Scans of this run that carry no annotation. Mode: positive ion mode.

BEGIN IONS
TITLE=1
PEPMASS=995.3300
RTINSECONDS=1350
367.1158 18
399.1973 22
485.6884 38
597.2802 18
659.6935 25
660.6033 42
708.7816 28
727.6580 67
735.8091 22
741.6979 75
742.6177 18
749.8525 60
785.7009 32
805.5390 16
828.7421 67
833.8586 32
845.2967 33
852.5466 18
857.8225 27
862.7630 16
882.9417 32
892.7743 58
907.1464 35
921.7816 52
931.6750 41
933.3578 24
934.7175 36
935.5669 50
936.9095 66
950.7414 35
959.5893 26
968.0634 48
974.9963 20
976.8012 16
977.8959 100
988.2103 53
END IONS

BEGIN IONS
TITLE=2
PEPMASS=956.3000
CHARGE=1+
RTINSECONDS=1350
163.0606 6
223.0642 5
237.0799 100
238.0805 41
239.0764 47
240.0777 9
END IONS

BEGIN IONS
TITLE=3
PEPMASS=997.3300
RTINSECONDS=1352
386.3944 15
581.4014 15
591.2229 32
613.3963 19
645.4946 18
674.0770 20
677.3645 19
681.6917 24
692.2695 17
699.7155 29
729.5106 37
743.3857 82
784.5001 26
788.2595 15
793.2454 19
809.3110 40
831.7868 26
835.7039 20
846.7388 26
847.8318 55
881.8578 24
896.6361 27
904.7886 27
909.8262 17
913.0213 39
915.5969 16
921.8188 20
934.2728 40
935.6915 20
937.8536 71
938.8087 47
939.9224 22
961.7152 28
964.9301 29
978.4922 57
979.6189 100
END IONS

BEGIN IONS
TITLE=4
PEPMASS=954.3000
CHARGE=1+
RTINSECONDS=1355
163.0607 4
223.0638 4
237.0799 100
238.0804 25
239.0764 19
311.0988 4
END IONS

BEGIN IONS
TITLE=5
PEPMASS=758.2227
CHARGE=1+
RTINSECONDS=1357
147.0661 18
149.0453 56
167.0558 6
207.0329 10
221.0850 51
223.0644 4
225.0435 26
239.0957 13
266.9995 7
281.0520 100
285.0105 10
299.0625 64
326.9664 12
341.0187 76
344.9774 15
355.0708 43
359.0297 46
400.9853 5
415.0379 54
429.0900 16
475.0049 7
END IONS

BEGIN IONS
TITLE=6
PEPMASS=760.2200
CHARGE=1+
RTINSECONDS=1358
147.0660 26
149.0452 72
150.0441 9
151.0416 8
184.0736 22
207.0323 11
221.0848 56
222.0853 14
223.0809 12
225.0435 30
226.0441 8
239.0953 17
281.0518 100
282.0522 43
283.0490 38
285.0103 9
299.0622 57
300.0628 28
301.0599 21
326.9661 8
341.0184 58
342.0189 31
343.0164 34
344.9763 12
355.0703 30
356.0714 19
357.0687 22
359.0295 35
360.0299 21
361.0271 25
415.0378 31
416.0385 26
417.0355 36
429.0903 10
430.0887 7
431.0871 10
END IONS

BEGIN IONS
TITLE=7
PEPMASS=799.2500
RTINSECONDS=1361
184.0698 100
739.6024 8
781.6822 21
END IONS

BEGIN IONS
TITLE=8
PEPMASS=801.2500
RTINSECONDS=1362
184.0434 100
185.0559 18
782.7000 16
783.6719 8
END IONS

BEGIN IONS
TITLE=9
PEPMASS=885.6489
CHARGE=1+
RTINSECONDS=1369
341.3729 10
545.3589 100
809.7133 5
822.8135 4
825.7089 15
826.8983 11
827.8168 8
855.5875 5
867.7881 20
868.6926 61
END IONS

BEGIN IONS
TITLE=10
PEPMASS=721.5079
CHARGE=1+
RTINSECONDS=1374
255.2132 11
356.7826 14
365.2811 10
387.3224 12
441.4676 14
449.2054 10
465.3099 30
547.4396 10
551.7307 10
563.5834 10
572.2803 10
575.1298 15
591.4126 24
615.4353 10
619.8188 17
621.3578 25
624.6451 11
633.3491 25
636.5441 25
637.3763 12
639.2391 12
643.6413 11
661.4471 76
663.4254 58
675.3588 15
677.2365 18
685.0194 14
685.8141 38
686.5098 13
689.5708 12
691.4103 15
693.6626 11
702.6653 33
703.6953 100
704.7079 39
713.2399 10
END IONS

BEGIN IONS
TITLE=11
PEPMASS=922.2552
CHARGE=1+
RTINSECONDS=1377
207.0406 5
237.0681 100
311.0867 15
341.0816 5
355.0565 10
371.0865 12
385.1013 6
429.1115 11
445.0801 10
459.1956 7
519.0833 5
533.1628 6
607.2025 8
836.7543 7
END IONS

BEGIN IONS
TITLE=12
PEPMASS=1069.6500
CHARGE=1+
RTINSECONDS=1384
788.3366 11
789.3405 12
843.3977 6
844.3998 41
845.4024 73
900.4616 36
901.4649 90
956.5258 25
957.5268 100
1013.5922 20
END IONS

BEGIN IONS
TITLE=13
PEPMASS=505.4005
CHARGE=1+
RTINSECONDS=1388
253.0511 5
263.2852 4
281.0235 5
283.0590 4
393.0526 5
405.2719 5
407.4011 5
408.2897 4
417.2220 5
445.2832 12
446.0346 5
447.1946 10
461.3983 4
464.0381 5
469.3409 5
487.4162 52
488.3505 32
495.5046 5
497.0261 94
500.9013 5
505.4075 100
END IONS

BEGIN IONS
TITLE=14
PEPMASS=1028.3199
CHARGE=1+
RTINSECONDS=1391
163.0609 5
223.0644 7
237.0800 100
238.0806 24
239.0764 15
311.0988 6
END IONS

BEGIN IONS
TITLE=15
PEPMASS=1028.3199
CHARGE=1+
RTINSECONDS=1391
237.0989 9
977.7513 10
978.6067 57
979.3819 100
END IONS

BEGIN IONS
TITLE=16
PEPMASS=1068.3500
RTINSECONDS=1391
956.6454 12
1011.8192 13
1012.6575 100
END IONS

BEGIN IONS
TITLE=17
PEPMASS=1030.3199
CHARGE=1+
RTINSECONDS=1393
163.0606 4
223.0643 7
237.0799 100
238.0803 39
239.0764 42
240.0775 7
311.0980 5
END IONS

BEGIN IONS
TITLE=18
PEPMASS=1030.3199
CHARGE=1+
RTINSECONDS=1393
237.0629 6
979.5030 8
980.5063 44
981.3184 100
END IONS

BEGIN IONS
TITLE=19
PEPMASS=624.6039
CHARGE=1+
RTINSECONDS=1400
184.2036 22
218.9460 10
221.1794 18
262.3044 15
283.7074 18
327.9395 16
339.2922 12
341.3737 9
350.2243 20
353.2658 14
355.3091 21
383.4033 17
384.4555 15
417.4432 10
429.1984 15
432.1542 20
464.4435 34
472.2374 13
493.8597 11
508.3579 12
512.4364 18
523.3490 11
527.3543 9
530.2848 20
537.2610 27
547.4083 10
564.4714 35
566.3990 100
567.3649 12
568.3060 51
569.1916 12
594.3878 16
604.7349 18
606.5326 93
607.3709 37
616.0836 65
END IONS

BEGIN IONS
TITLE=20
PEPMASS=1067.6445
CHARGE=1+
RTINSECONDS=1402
899.4579 21
955.5198 100
1011.5834 12
END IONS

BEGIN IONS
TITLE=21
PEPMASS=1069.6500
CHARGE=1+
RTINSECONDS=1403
900.4619 8
901.4648 18
956.5256 25
957.5261 100
1013.5913 13
END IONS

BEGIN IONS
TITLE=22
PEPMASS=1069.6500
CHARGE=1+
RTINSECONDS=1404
957.6590 12
1013.1036 31
1013.7421 100
END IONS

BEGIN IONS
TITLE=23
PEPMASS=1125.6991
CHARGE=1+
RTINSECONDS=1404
90.0620 96
118.8465 80
168.0462 71
214.0386 84
216.9504 79
285.9752 100
413.6537 76
572.7720 82
581.0519 70
799.8961 84
825.9788 82
896.0980 84
1004.1120 82
1009.2278 74
END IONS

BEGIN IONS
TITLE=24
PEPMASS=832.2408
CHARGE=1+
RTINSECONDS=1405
147.0660 10
149.0452 30
207.0328 5
221.0849 48
225.0436 17
239.0957 12
266.9995 11
281.0519 48
285.0105 19
299.0625 33
326.9666 6
341.0187 27
344.9768 7
355.0707 100
359.0297 18
400.9855 12
415.0378 23
429.0897 6
END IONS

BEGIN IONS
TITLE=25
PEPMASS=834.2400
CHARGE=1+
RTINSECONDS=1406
147.0659 15
149.0451 47
151.0422 6
207.0331 8
221.0847 64
222.0848 15
223.0811 15
225.0434 21
226.0447 6
239.0955 15
266.9995 14
281.0517 56
282.0526 20
283.0489 20
285.0102 23
286.0108 7
287.0066 7
299.0621 34
300.0630 11
301.0592 14
326.9671 7
341.0181 24
342.0180 13
343.0172 14
355.0705 100
356.0715 45
357.0684 66
359.0288 15
361.0285 11
400.9843 10
401.9874 7
402.9834 12
415.0373 13
416.0391 13
417.0356 19
431.0860 6
END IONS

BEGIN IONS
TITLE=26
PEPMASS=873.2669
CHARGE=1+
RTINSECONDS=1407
213.0089 12
309.1932 100
395.2600 10
429.4245 11
551.0326 13
600.5366 13
651.6083 10
687.1034 19
690.4472 22
710.5181 43
711.6588 30
723.4071 16
741.3686 21
744.6043 11
749.4905 10
767.6472 11
771.8971 17
773.2582 11
782.5877 9
787.7687 32
796.7075 15
798.5478 27
810.7165 19
812.4760 47
813.3820 41
814.6518 29
815.7229 17
825.6622 21
827.6481 32
828.6189 9
833.8632 12
834.7841 10
838.4875 12
854.8328 83
856.1463 58
856.7756 14
END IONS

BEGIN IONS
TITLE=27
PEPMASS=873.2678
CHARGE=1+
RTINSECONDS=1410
392.3922 10
413.6616 9
427.2357 23
452.2554 7
457.8071 9
482.2883 19
485.0704 7
518.3619 9
527.4818 15
532.9001 13
535.3779 9
549.3799 10
605.3864 7
655.5920 10
659.4731 18
696.8086 14
712.6662 21
713.5815 18
780.7802 11
784.8582 8
790.1019 10
797.7821 10
801.5748 31
814.7680 39
815.7009 100
816.7241 40
817.7881 8
839.5262 33
840.6227 16
842.6039 25
845.7399 8
856.5569 65
857.6961 64
858.5927 20
865.8549 10
866.5359 13
END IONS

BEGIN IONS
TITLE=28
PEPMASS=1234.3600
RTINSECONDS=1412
327.1973 13
341.1979 28
354.9820 25
429.1495 69
503.1363 29
530.1628 18
689.6757 27
771.5222 45
881.6033 16
898.8400 26
941.1774 15
1026.3942 16
1067.1073 15
1075.1919 13
1084.8455 70
1093.3593 20
1133.0000 20
1144.8767 14
1149.4424 76
1150.2830 14
1168.6029 27
1170.6301 15
1173.8622 31
1175.0356 16
1175.9369 42
1176.6940 39
1184.0991 49
1185.2917 100
1188.1200 15
1198.3370 43
1199.5809 68
1210.3175 20
1213.1046 17
1214.3467 21
1216.8556 17
1218.2816 20
END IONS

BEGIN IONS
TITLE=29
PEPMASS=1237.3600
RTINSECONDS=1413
342.2786 12
356.1844 20
420.9864 17
429.2506 27
430.0914 57
474.9310 17
484.1138 18
874.6466 25
885.5589 14
902.7063 17
932.5270 16
942.9678 25
953.7120 15
979.8834 20
1013.4690 16
1037.6301 14
1052.8833 16
1087.7131 29
1092.9899 27
1099.1381 19
1116.9486 15
1136.0021 13
1142.2373 24
1151.9611 37
1152.8790 17
1175.0403 35
1177.8136 49
1178.8893 16
1180.0457 17
1186.5970 16
1188.3341 100
1193.7075 14
1201.8629 21
1202.5884 36
1218.3502 14
1219.2830 37
END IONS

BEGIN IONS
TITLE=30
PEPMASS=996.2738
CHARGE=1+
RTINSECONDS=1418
237.0055 100
281.0840 6
311.0628 18
341.0442 5
355.0523 15
371.0516 13
385.0865 6
429.0594 13
445.0636 11
459.0962 8
503.1207 10
519.0862 6
533.1001 5
607.2470 9
681.2654 7
963.2925 4
END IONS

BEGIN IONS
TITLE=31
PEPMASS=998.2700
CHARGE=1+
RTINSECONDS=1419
223.0644 6
237.0799 100
238.0804 24
239.0763 16
311.0987 5
END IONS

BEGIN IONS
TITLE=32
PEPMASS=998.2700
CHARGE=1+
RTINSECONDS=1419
237.0721 100
238.0641 24
239.0701 25
281.0607 4
311.1237 14
312.1383 4
313.1832 7
355.0581 10
356.1602 6
357.0224 6
371.1745 8
373.1249 7
385.1571 6
429.1074 9
430.0451 6
431.0947 5
445.1373 4
447.1937 5
461.1537 5
503.1346 4
504.1584 4
505.1703 5
521.2424 5
609.2324 5
965.2629 8
END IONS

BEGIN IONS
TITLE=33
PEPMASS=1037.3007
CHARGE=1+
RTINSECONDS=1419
402.2329 13
403.2488 6
727.6457 7
728.5750 18
729.6482 5
731.5757 9
755.5927 43
756.6333 100
757.6273 33
1020.9840 6
END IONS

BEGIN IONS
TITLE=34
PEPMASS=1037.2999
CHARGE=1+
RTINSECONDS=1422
402.2215 14
403.2148 5
459.3141 11
460.2405 5
727.5065 19
728.5174 8
755.5513 100
756.5660 40
1018.8399 5
1019.8233 9
END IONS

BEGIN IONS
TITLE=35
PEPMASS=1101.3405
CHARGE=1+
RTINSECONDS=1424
185.7793 4
223.0637 9
237.0798 100
238.0798 17
239.0766 14
252.2644 5
341.7880 4
582.7510 4
END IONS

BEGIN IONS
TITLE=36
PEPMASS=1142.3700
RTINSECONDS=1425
346.1494 6
461.5234 20
465.5225 14
505.2244 28
509.2734 13
548.4857 6
581.3532 6
699.6309 26
785.7681 14
797.7948 53
825.3965 17
845.4881 15
858.3901 8
859.4468 17
860.6651 50
901.7053 16
970.9501 13
992.7225 30
1024.3413 15
1039.7296 22
1042.0865 14
1057.0518 70
1057.8431 34
1074.5620 5
1082.7462 66
1084.8792 100
1085.5911 12
1086.4502 16
1092.9471 12
1095.0549 18
1099.6554 17
1108.9248 8
1112.8026 14
1124.0524 38
1125.9502 8
1133.2870 48
END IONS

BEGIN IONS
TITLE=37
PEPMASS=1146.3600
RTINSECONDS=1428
267.2544 15
635.2920 16
737.7530 30
799.2375 15
801.2241 38
802.6240 17
829.6237 12
834.1002 29
851.0911 7
861.8751 44
900.9765 18
1031.8873 10
1034.8724 16
1059.3004 21
1061.0037 50
1061.7549 100
1086.9340 29
1088.8971 48
1091.4276 11
1101.8457 11
1103.3707 19
1110.5981 28
1128.1606 82
1129.1135 16
END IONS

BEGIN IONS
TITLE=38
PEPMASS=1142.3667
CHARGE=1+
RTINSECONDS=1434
431.3536 22
588.7899 42
593.4814 9
689.7012 36
799.5795 13
829.2135 84
840.0188 64
864.6979 19
878.7781 32
890.7945 58
929.5179 18
942.4650 22
954.5338 24
992.0173 100
993.4922 22
1027.3450 13
1054.4470 89
1058.7004 10
1069.0295 11
1082.4625 24
1083.4200 60
1098.5674 23
1104.0895 71
1104.8767 36
1124.8895 34
END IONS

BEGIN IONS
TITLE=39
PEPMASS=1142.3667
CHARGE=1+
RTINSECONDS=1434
483.0097 17
538.4120 6
771.8722 36
822.0276 50
838.6841 16
992.5103 28
1000.7214 12
1009.4600 15
1044.2041 38
1057.9279 34
1070.7480 12
1090.5084 13
1094.9326 25
1098.3606 5
1100.2866 14
1105.7300 11
1106.3374 64
1111.7040 15
1124.6489 100
END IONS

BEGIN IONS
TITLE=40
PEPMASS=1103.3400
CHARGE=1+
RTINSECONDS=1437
1047.7024 5
1053.3906 16
1054.2938 100
END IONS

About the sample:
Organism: Homo sapiens
Acquired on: LTQ Velos ETD
Run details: material: cerebrospinal fluid; method: LC-MS/MS lipidomics, positive mode; clinical group: reference population, no known metabolic disease
Title: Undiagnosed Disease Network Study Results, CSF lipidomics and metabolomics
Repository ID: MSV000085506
